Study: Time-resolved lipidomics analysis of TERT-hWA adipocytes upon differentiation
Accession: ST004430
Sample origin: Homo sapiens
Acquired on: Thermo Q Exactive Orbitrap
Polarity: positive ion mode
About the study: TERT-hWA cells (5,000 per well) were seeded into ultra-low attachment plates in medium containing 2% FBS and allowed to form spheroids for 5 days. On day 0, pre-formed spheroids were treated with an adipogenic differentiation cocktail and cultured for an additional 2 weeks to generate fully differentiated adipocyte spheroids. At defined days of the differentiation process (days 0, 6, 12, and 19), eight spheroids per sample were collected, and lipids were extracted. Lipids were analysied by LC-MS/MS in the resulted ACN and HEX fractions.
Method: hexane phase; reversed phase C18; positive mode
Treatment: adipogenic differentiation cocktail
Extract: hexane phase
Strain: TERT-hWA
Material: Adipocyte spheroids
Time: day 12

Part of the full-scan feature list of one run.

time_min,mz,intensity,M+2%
15.62,753.601,8.2e4,-
15.62,489.395,7.3e4,-
15.62,271.033,4.4e4,-
15.66,798.626,3.2e5,-
15.66,803.580,1.8e5,-
15.66,826.657,1.2e5,-
15.66,682.807,1.1e5,-
15.66,917.721,8.3e4,-
15.66,912.767,7.6e4,-
15.71,670.598,1.3e5,-
15.71,830.637,1.1e5,-
15.71,675.555,7.8e4,-
15.71,919.735,5.2e4,-
15.71,495.835,4.1e4,-
15.75,733.614,2.4e5,-
15.75,847.741,1.1e5,-
15.75,481.332,9.7e4,-
15.75,268.176,4.2e4,-
15.80,848.738,9.8e4,-
15.85,778.578,2.3e5,-
15.85,799.507,1.6e5,-
15.85,783.535,1.3e5,-
15.85,829.729,1.1e5,-
15.85,276.217,4.5e4,-
15.89,549.488,2.2e5,-
15.89,821.724,1.7e5,-
15.89,547.473,1.0e5,-
15.93,810.719,2.2e5,-
15.93,815.673,2.0e5,-
15.93,264.929,7.7e4,-
15.93,388.255,6.2e4,-
15.93,974.814,5.0e4,-
15.93,604.791,4.9e4,-
15.98,893.722,3.3e5,-
15.98,817.689,3.2e5,-
15.98,812.734,2.8e5,-
15.98,776.676,7.7e4,-
15.98,786.662,7.2e4,-
15.98,846.756,6.3e4,-
16.02,909.693,6.5e4,-
